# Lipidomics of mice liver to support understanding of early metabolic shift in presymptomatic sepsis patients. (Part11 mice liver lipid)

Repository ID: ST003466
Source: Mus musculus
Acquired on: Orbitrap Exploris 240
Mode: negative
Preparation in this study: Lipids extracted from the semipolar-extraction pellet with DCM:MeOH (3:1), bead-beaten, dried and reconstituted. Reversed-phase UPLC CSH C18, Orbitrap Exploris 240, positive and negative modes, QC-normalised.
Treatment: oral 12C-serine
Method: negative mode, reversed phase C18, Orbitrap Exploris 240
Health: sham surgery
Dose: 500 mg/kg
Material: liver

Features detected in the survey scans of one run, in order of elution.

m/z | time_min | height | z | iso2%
594.014 | 1.44 | 2.0e5 | - | -
632.817 | 1.44 | 1.8e5 | - | -
735.048 | 1.44 | 1.3e5 | - | -
608.987 | 1.45 | 2.6e5 | 1 | 77
485.338 | 1.48 | 2.8e5 | - | -
678.978 | 1.48 | 1.7e5 | - | -
608.252 | 1.49 | 5.3e5 | 1 | -
546.281 | 1.49 | 5.0e5 | 1 | -
676.239 | 1.49 | 2.3e5 | 1 | -
594.263 | 1.49 | 1.7e5 | - | -
692.205 | 1.49 | 1.5e5 | - | -
426.103 | 1.51 | 2.6e5 | - | -
225.008 | 1.51 | 1.7e5 | - | -
581.958 | 1.51 | 1.7e5 | 1 | 71
417.207 | 1.51 | 1.4e5 | - | -
464.077 | 1.51 | 1.4e5 | - | -
428.100 | 1.51 | 1.3e5 | - | -
462.080 | 1.51 | 1.2e5 | - | -
563.033 | 1.52 | 1.1e6 | 1 | 28
637.052 | 1.52 | 7.6e5 | 1 | 36
549.070 | 1.52 | 2.8e5 | 1 | 19
493.069 | 1.55 | 3.0e5 | 1 | 26
609.036 | 1.56 | 5.0e5 | 1 | 25
655.062 | 1.56 | 3.1e5 | 1 | 42
371.066 | 1.56 | 2.3e5 | 1 | 18
554.346 | 1.59 | 2.3e5 | 1 | -
681.096 | 1.65 | 2.6e5 | 1 | 53
639.050 | 1.66 | 1.9e5 | - | -
567.088 | 1.68 | 8.2e5 | 1 | 35
655.062 | 1.68 | 3.2e5 | 1 | 40
521.083 | 1.68 | 2.6e5 | 1 | 33
691.953 | 1.68 | 2.3e5 | 1 | 79
466.294 | 1.68 | 1.7e5 | 1 | -
637.052 | 1.71 | 5.4e5 | 1 | -
533.040 | 1.72 | 2.0e5 | 1 | 27
596.010 | 1.78 | 3.1e5 | 1 | 53
371.066 | 1.78 | 1.6e5 | 1 | 24
445.079 | 1.80 | 5.3e5 | 1 | -
491.998 | 1.80 | 3.1e5 | 1 | 53
219.845 | 1.80 | 3.0e5 | - | -
440.027 | 1.80 | 2.2e5 | 1 | 21
481.969 | 1.80 | 2.1e5 | 1 | 95
502.027 | 1.80 | 2.0e5 | 1 | -
523.056 | 1.80 | 1.7e5 | 1 | -
207.837 | 1.80 | 1.4e5 | - | -
487.126 | 1.80 | 1.3e5 | 1 | -
607.077 | 1.82 | 7.6e5 | 1 | 36
563.069 | 1.82 | 1.9e5 | 1 | 33
626.002 | 1.82 | 1.4e5 | 1 | 71
447.062 | 1.83 | 1.9e5 | 1 | 26
205.840 | 1.83 | 1.4e5 | - | -
637.052 | 1.87 | 1.1e6 | 1 | 31
655.976 | 1.87 | 1.7e5 | 1 | 74
346.018 | 1.90 | 2.8e5 | 1 | -
204.974 | 1.90 | 2.1e5 | - | -
254.957 | 1.90 | 1.7e5 | - | -
834.294 | 1.90 | 1.5e5 | 1 | -
493.242 | 1.91 | 7.8e5 | 1 | 6
636.349 | 1.91 | 6.6e5 | 1 | 8
698.320 | 1.91 | 5.9e5 | 1 | 9
221.025 | 1.91 | 5.6e5 | 1 | -
341.049 | 1.91 | 4.6e5 | 1 | -
299.002 | 1.91 | 4.5e5 | - | -
766.307 | 1.91 | 3.2e5 | 1 | 8
558.333 | 1.91 | 2.6e5 | 1 | 28
228.960 | 1.91 | 2.3e5 | - | -
221.842 | 1.91 | 2.1e5 | - | -
704.337 | 1.91 | 1.8e5 | 1 | -
252.997 | 1.91 | 1.7e5 | - | -
508.340 | 1.91 | 1.7e5 | 1 | -
620.323 | 1.91 | 1.4e5 | 1 | -
271.007 | 1.91 | 1.4e5 | - | -
828.277 | 1.92 | 1.4e5 | 1 | -
299.026 | 1.97 | 9.6e5 | 1 | -
663.995 | 1.97 | 8.6e5 | - | -
624.109 | 1.97 | 4.2e5 | - | -
683.005 | 1.97 | 3.1e5 | 1 | -
594.377 | 1.97 | 3.1e5 | 1 | -
807.065 | 1.97 | 2.4e5 | - | -
638.834 | 1.97 | 1.7e5 | - | -
703.084 | 1.98 | 9.6e5 | 1 | 26
625.105 | 1.98 | 8.1e5 | 1 | 34
371.066 | 1.98 | 6.5e5 | 1 | -
720.010 | 1.98 | 5.7e5 | - | -
667.116 | 1.98 | 4.5e5 | 1 | 46
697.974 | 1.98 | 3.8e5 | - | -
1113.245 | 1.98 | 3.8e5 | - | -
507.121 | 1.98 | 3.0e5 | - | -
665.155 | 1.98 | 2.7e5 | - | -
617.116 | 1.98 | 2.7e5 | - | -
695.976 | 1.98 | 2.7e5 | - | -
508.876 | 1.98 | 2.6e5 | - | -
683.056 | 1.98 | 2.4e5 | - | -
694.113 | 1.98 | 2.1e5 | - | -
666.119 | 1.98 | 2.0e5 | - | -
699.971 | 1.98 | 1.9e5 | - | -
1160.164 | 1.99 | 1.2e6 | 1 | -
664.059 | 1.99 | 9.3e5 | - | -
665.061 | 1.99 | 7.0e5 | 1 | -
562.131 | 1.99 | 6.6e5 | - | -
719.091 | 1.99 | 6.6e5 | 1 | 33
285.065 | 1.99 | 4.3e5 | - | -
722.009 | 1.99 | 4.1e5 | 1 | -
649.089 | 1.99 | 3.0e5 | - | -
625.031 | 1.99 | 2.7e5 | - | -
227.493 | 1.99 | 2.2e5 | - | -
697.019 | 1.99 | 2.1e5 | - | -
1115.245 | 1.99 | 1.9e5 | - | -
227.497 | 1.99 | 1.8e5 | - | -
378.858 | 1.99 | 1.4e5 | - | -
203.087 | 2.01 | 1.1e6 | - | -
561.131 | 2.01 | 1.0e6 | - | -
548.297 | 2.01 | 9.0e5 | - | -
298.046 | 2.01 | 8.4e5 | - | -
623.109 | 2.01 | 6.3e5 | - | -
201.071 | 2.01 | 5.1e5 | - | -
299.044 | 2.01 | 4.3e5 | - | -
721.011 | 2.01 | 4.2e5 | - | -
203.074 | 2.01 | 4.2e5 | - | -
359.083 | 2.01 | 4.1e5 | - | -
635.058 | 2.01 | 4.1e5 | - | -
563.130 | 2.01 | 4.1e5 | - | -
678.254 | 2.01 | 4.0e5 | - | -
615.119 | 2.01 | 3.4e5 | - | -
675.024 | 2.01 | 3.1e5 | - | -
560.134 | 2.01 | 3.0e5 | - | -
681.024 | 2.01 | 2.7e5 | - | -
616.118 | 2.01 | 2.6e5 | - | -
746.241 | 2.01 | 2.5e5 | - | -
694.221 | 2.01 | 2.3e5 | - | -
665.994 | 2.01 | 1.9e5 | - | -
702.086 | 2.02 | 1.0e6 | - | -
610.267 | 2.02 | 9.1e5 | 1 | -
695.109 | 2.02 | 8.3e5 | 1 | 39
618.057 | 2.02 | 4.4e5 | 1 | -
596.279 | 2.02 | 4.2e5 | - | -
730.039 | 2.02 | 3.9e5 | 1 | -
616.283 | 2.02 | 3.2e5 | - | -
1040.411 | 2.02 | 2.2e5 | - | -
606.140 | 2.02 | 2.2e5 | - | -
743.133 | 2.02 | 2.0e5 | - | -
327.233 | 2.03 | 1.1e6 | 1 | -
933.338 | 2.03 | 4.4e5 | 1 | 52
693.134 | 2.03 | 2.4e5 | - | -
673.026 | 2.04 | 8.5e5 | 1 | -
889.370 | 2.04 | 5.5e5 | 1 | 39
523.062 | 2.04 | 3.4e5 | 1 | -
668.032 | 2.04 | 2.0e5 | - | -
664.995 | 2.05 | 3.6e5 | - | -
683.078 | 2.06 | 2.9e5 | 1 | 52
685.004 | 2.06 | 2.3e5 | 1 | -
693.035 | 2.06 | 1.7e5 | 1 | -
658.004 | 2.06 | 1.4e5 | 1 | -
664.082 | 2.07 | 1.6e5 | - | -
637.052 | 2.08 | 3.9e5 | 1 | 36
506.325 | 2.08 | 3.5e5 | 1 | -
577.084 | 2.10 | 8.4e5 | 1 | 27
341.049 | 2.10 | 2.8e5 | - | -
219.845 | 2.10 | 2.1e5 | - | -
711.070 | 2.10 | 1.8e5 | 1 | 38
221.842 | 2.11 | 1.6e5 | - | -
210.950 | 2.13 | 1.1e6 | - | -
256.955 | 2.13 | 9.9e5 | - | -
493.242 | 2.13 | 5.9e5 | 1 | -
346.018 | 2.13 | 2.1e5 | - | -
497.092 | 2.13 | 1.6e5 | 1 | -
228.960 | 2.13 | 1.5e5 | - | -
492.108 | 2.14 | 4.9e5 | - | -
517.241 | 2.14 | 1.8e5 | - | -
671.100 | 2.14 | 1.6e5 | - | -
489.246 | 2.14 | 1.5e5 | - | -
221.025 | 2.15 | 4.4e5 | - | -
523.060 | 2.15 | 1.8e5 | - | -
496.224 | 2.15 | 1.5e5 | - | -
417.244 | 2.16 | 8.5e5 | 1 | 7
429.195 | 2.16 | 5.5e5 | 1 | -
464.163 | 2.16 | 4.5e5 | 1 | 27
325.184 | 2.16 | 4.5e5 | 1 | -
311.169 | 2.16 | 4.4e5 | 1 | -
447.064 | 2.16 | 3.8e5 | 1 | -
513.226 | 2.16 | 3.0e5 | 1 | -
474.192 | 2.16 | 2.6e5 | 1 | -
297.047 | 2.16 | 2.4e5 | - | -
683.505 | 2.16 | 2.0e5 | 1 | -
310.931 | 2.16 | 1.9e5 | - | -
604.149 | 2.16 | 1.8e5 | 1 | -
265.148 | 2.16 | 1.7e5 | - | -
672.137 | 2.16 | 1.7e5 | 1 | -
666.536 | 2.17 | 1.1e6 | - | -
421.226 | 2.17 | 4.1e5 | 1 | -
224.027 | 2.17 | 3.3e5 | 1 | -
373.045 | 2.17 | 2.6e5 | 1 | 17
297.153 | 2.17 | 2.4e5 | 1 | -
225.025 | 2.17 | 2.3e5 | - | -
803.396 | 2.17 | 2.2e5 | 1 | 85
575.196 | 2.17 | 2.0e5 | 1 | -
339.200 | 2.17 | 2.0e5 | 1 | -
801.400 | 2.17 | 1.9e5 | 1 | -
277.184 | 2.17 | 1.9e5 | - | -
429.266 | 2.17 | 1.7e5 | 1 | -
310.870 | 2.17 | 1.6e5 | - | -
752.511 | 2.17 | 1.4e5 | - | -
291.200 | 2.17 | 1.4e5 | - | -
495.221 | 2.18 | 5.5e5 | - | -
731.508 | 2.18 | 1.9e5 | 1 | -
446.845 | 2.18 | 1.3e5 | - | -
584.284 | 2.18 | 1.3e5 | 1 | -
431.032 | 2.19 | 1.6e5 | 1 | 32
490.111 | 2.20 | 5.1e5 | 1 | -
439.096 | 2.20 | 1.4e5 | - | -
477.141 | 2.20 | 1.2e5 | 1 | -
584.078 | 2.21 | 4.5e5 | 1 | 36
465.207 | 2.21 | 4.2e5 | 1 | -
433.191 | 2.21 | 2.1e5 | 1 | -
403.158 | 2.21 | 2.1e5 | - | -
494.105 | 2.21 | 1.7e5 | - | -
437.212 | 2.21 | 1.6e5 | 1 | -
825.322 | 2.21 | 1.3e5 | - | -
631.136 | 2.21 | 1.3e5 | - | -
299.026 | 2.22 | 9.7e5 | - | -
515.190 | 2.22 | 3.6e5 | 1 | -
432.161 | 2.22 | 3.2e5 | 1 | -
561.054 | 2.22 | 2.7e5 | 1 | -
464.074 | 2.22 | 1.9e5 | 1 | 87
300.026 | 2.22 | 1.8e5 | - | -
666.005 | 2.22 | 1.6e5 | - | -
563.149 | 2.22 | 1.5e5 | - | -
422.132 | 2.22 | 1.3e5 | - | -
497.092 | 2.22 | 1.2e5 | - | -
655.062 | 2.23 | 3.3e5 | 1 | 42
655.976 | 2.23 | 3.1e5 | 1 | 76
645.947 | 2.23 | 2.7e5 | 1 | 70
711.072 | 2.23 | 1.9e5 | 1 | 34
717.104 | 2.23 | 1.3e5 | 1 | 55
609.057 | 2.23 | 1.3e5 | - | -
591.118 | 2.24 | 4.7e5 | 1 | 29
707.076 | 2.24 | 3.5e5 | 1 | 75
623.089 | 2.24 | 3.4e5 | 1 | 29
670.029 | 2.24 | 2.2e5 | 1 | 60
785.092 | 2.26 | 4.9e5 | 1 | -
734.095 | 2.26 | 3.0e5 | 1 | 45
219.845 | 2.26 | 2.5e5 | - | -
660.000 | 2.26 | 1.6e5 | 1 | 94
254.957 | 2.26 | 1.3e5 | - | -
805.993 | 2.27 | 2.9e5 | 1 | 85
299.002 | 2.27 | 2.5e5 | - | -
797.962 | 2.27 | 1.7e5 | 1 | 35
681.096 | 2.27 | 1.5e5 | 1 | 35
759.074 | 2.27 | 1.4e5 | 1 | 64
795.964 | 2.27 | 1.3e5 | 1 | -
653.080 | 2.28 | 1.1e6 | 1 | 33
683.058 | 2.28 | 6.1e5 | 1 | 34
447.064 | 2.28 | 5.7e5 | 1 | 25
341.049 | 2.28 | 3.3e5 | - | -
221.842 | 2.28 | 1.9e5 | - | -
663.972 | 2.28 | 1.3e5 | - | -
672.003 | 2.29 | 2.1e5 | 1 | 65
645.073 | 2.32 | 4.9e5 | - | -
627.067 | 2.33 | 1.1e6 | 1 | -
227.494 | 2.33 | 4.7e5 | - | -
606.038 | 2.34 | 1.1e6 | - | -
372.901 | 2.34 | 7.3e5 | - | -
227.496 | 2.34 | 6.7e5 | - | -
551.011 | 2.34 | 5.6e5 | - | -
647.990 | 2.34 | 3.1e5 | - | -
544.039 | 2.35 | 1.2e6 | 1 | 34
417.071 | 2.35 | 1.1e6 | 1 | -
203.074 | 2.35 | 1.0e6 | - | -
533.118 | 2.35 | 1.0e6 | 1 | -
371.065 | 2.35 | 4.8e5 | - | -
201.071 | 2.36 | 7.5e5 | - | -
379.158 | 2.38 | 4.6e5 | - | -
785.092 | 2.40 | 7.2e5 | 1 | -
408.161 | 2.40 | 2.8e5 | - | -
711.071 | 2.40 | 2.1e5 | - | -
595.095 | 2.41 | 1.2e6 | 1 | 37
707.076 | 2.41 | 5.3e5 | 1 | 57
373.045 | 2.41 | 4.8e5 | - | -
445.085 | 2.41 | 3.3e5 | - | -
710.075 | 2.41 | 2.5e5 | - | -
805.992 | 2.41 | 1.6e5 | - | -
885.338 | 2.41 | 1.3e5 | - | -
787.065 | 2.42 | 9.2e5 | 1 | 54
631.986 | 2.42 | 6.7e5 | - | -
670.028 | 2.42 | 6.1e5 | 1 | 58
633.983 | 2.42 | 5.9e5 | 1 | -
642.015 | 2.42 | 4.8e5 | 1 | 61
637.143 | 2.42 | 2.6e5 | - | -
680.057 | 2.42 | 2.3e5 | - | -
571.111 | 2.42 | 2.2e5 | - | -
623.955 | 2.42 | 1.6e5 | - | -
573.109 | 2.42 | 1.5e5 | - | -
659.999 | 2.43 | 3.1e5 | 1 | 107
621.957 | 2.43 | 1.9e5 | - | -
205.840 | 2.47 | 1.7e5 | - | -
547.092 | 2.50 | 3.3e5 | 1 | -
711.071 | 2.54 | 2.3e5 | 1 | 42
228.960 | 2.56 | 1.6e5 | - | -
607.059 | 2.59 | 8.5e5 | 1 | 29
207.837 | 2.61 | 1.9e5 | - | -
547.092 | 2.62 | 2.1e5 | 1 | -
671.099 | 2.67 | 2.1e5 | 1 | 45
465.304 | 2.69 | 5.2e5 | 1 | -
204.974 | 2.71 | 1.5e5 | - | -
547.092 | 2.78 | 1.2e5 | 1 | -
670.028 | 2.79 | 2.9e5 | 1 | 75
659.999 | 2.79 | 1.5e5 | 1 | 96
221.842 | 2.80 | 2.5e5 | - | -
596.393 | 2.80 | 1.5e5 | 1 | -
210.950 | 2.81 | 1.0e6 | - | -
256.955 | 2.81 | 9.6e5 | - | -
493.242 | 2.81 | 3.9e5 | 1 | -
341.049 | 2.81 | 3.2e5 | - | -
346.018 | 2.81 | 1.4e5 | 1 | -
221.025 | 2.82 | 3.2e5 | - | -
299.002 | 2.82 | 3.0e5 | - | -
219.845 | 2.83 | 3.5e5 | - | -
757.026 | 2.89 | 3.7e5 | - | -
697.127 | 2.90 | 7.7e5 | 1 | -
793.109 | 2.90 | 7.0e5 | 1 | 64
741.135 | 2.90 | 5.2e5 | 1 | -
1295.274 | 2.90 | 5.1e5 | - | -
699.049 | 2.90 | 3.3e5 | - | -
709.078 | 2.91 | 6.3e5 | 1 | -
434.872 | 2.91 | 5.3e5 | - | -
359.083 | 2.91 | 4.3e5 | - | -
691.135 | 2.91 | 4.2e5 | - | -
637.149 | 2.91 | 4.2e5 | - | -
502.859 | 2.91 | 3.9e5 | - | -
507.121 | 2.91 | 3.5e5 | - | -
692.077 | 2.91 | 3.4e5 | - | -
701.048 | 2.91 | 3.4e5 | - | -
715.094 | 2.91 | 2.2e5 | - | -
1308.202 | 2.92 | 1.1e6 | 1 | -
755.078 | 2.92 | 1.1e6 | 1 | 28
225.025 | 2.92 | 9.1e5 | - | -
635.150 | 2.92 | 9.0e5 | - | -
201.071 | 2.92 | 8.5e5 | - | -
777.104 | 2.92 | 8.2e5 | 1 | -
317.072 | 2.92 | 8.0e5 | - | -
203.074 | 2.92 | 6.5e5 | - | -
680.158 | 2.92 | 6.2e5 | - | -
771.993 | 2.92 | 5.9e5 | 1 | -
433.102 | 2.92 | 5.2e5 | - | -
672.149 | 2.92 | 4.2e5 | - | -
570.846 | 2.92 | 4.0e5 | - | -
723.106 | 2.92 | 3.9e5 | - | -
769.995 | 2.92 | 3.8e5 | - | -
796.028 | 2.92 | 3.7e5 | - | -
690.138 | 2.92 | 3.6e5 | - | -
770.996 | 2.92 | 3.5e5 | - | -
749.044 | 2.92 | 3.2e5 | - | -
701.123 | 2.92 | 3.0e5 | - | -
693.075 | 2.92 | 2.9e5 | - | -
769.129 | 2.93 | 6.0e5 | 1 | 49
795.030 | 2.93 | 3.6e5 | - | -
759.022 | 2.93 | 3.6e5 | - | -
227.493 | 2.93 | 3.6e5 | - | -
740.012 | 2.93 | 3.0e5 | - | -
638.834 | 2.93 | 2.9e5 | - | -
776.105 | 2.94 | 1.0e6 | - | -
1313.198 | 2.94 | 6.7e5 | 1 | -
636.151 | 2.94 | 6.5e5 | - | -
1277.221 | 2.94 | 5.3e5 | - | -
689.138 | 2.94 | 3.6e5 | - | -
581.139 | 2.94 | 2.1e5 | - | -
699.124 | 2.95 | 8.2e5 | 1 | -
745.117 | 2.96 | 7.4e5 | 1 | 62
739.013 | 2.96 | 5.6e5 | - | -
794.030 | 2.96 | 5.0e5 | - | -
655.068 | 2.96 | 3.5e5 | - | -
731.118 | 2.96 | 3.3e5 | - | -
732.022 | 2.96 | 1.8e5 | - | -
861.087 | 2.97 | 2.2e5 | - | -
992.421 | 2.98 | 2.7e5 | 1 | -
711.069 | 2.99 | 5.2e5 | 1 | -
991.418 | 2.99 | 2.5e5 | - | -
767.155 | 2.99 | 1.6e5 | 1 | -
935.357 | 3.00 | 5.2e5 | 1 | 45
631.078 | 3.00 | 3.6e5 | 1 | 77
473.270 | 3.00 | 3.5e5 | 1 | -
445.275 | 3.00 | 1.9e5 | - | -
518.143 | 3.00 | 1.7e5 | - | -
520.139 | 3.00 | 1.5e5 | - | -
954.282 | 3.00 | 1.4e5 | - | -
482.166 | 3.02 | 4.3e5 | 1 | 66
467.189 | 3.02 | 3.7e5 | - | -
505.051 | 3.02 | 3.3e5 | 1 | 28
492.195 | 3.02 | 1.8e5 | - | -
709.095 | 3.02 | 1.7e5 | 1 | -
791.124 | 3.02 | 1.3e5 | - | -
641.107 | 3.03 | 4.8e5 | 1 | 44
355.158 | 3.03 | 4.5e5 | 1 | -
384.161 | 3.03 | 3.7e5 | 1 | -
373.045 | 3.03 | 3.2e5 | - | -
374.132 | 3.03 | 3.1e5 | 1 | 44
416.074 | 3.03 | 2.9e5 | 1 | 107
417.207 | 3.03 | 1.5e5 | - | -
299.026 | 3.04 | 1.9e5 | - | -
255.233 | 3.04 | 1.3e5 | - | -
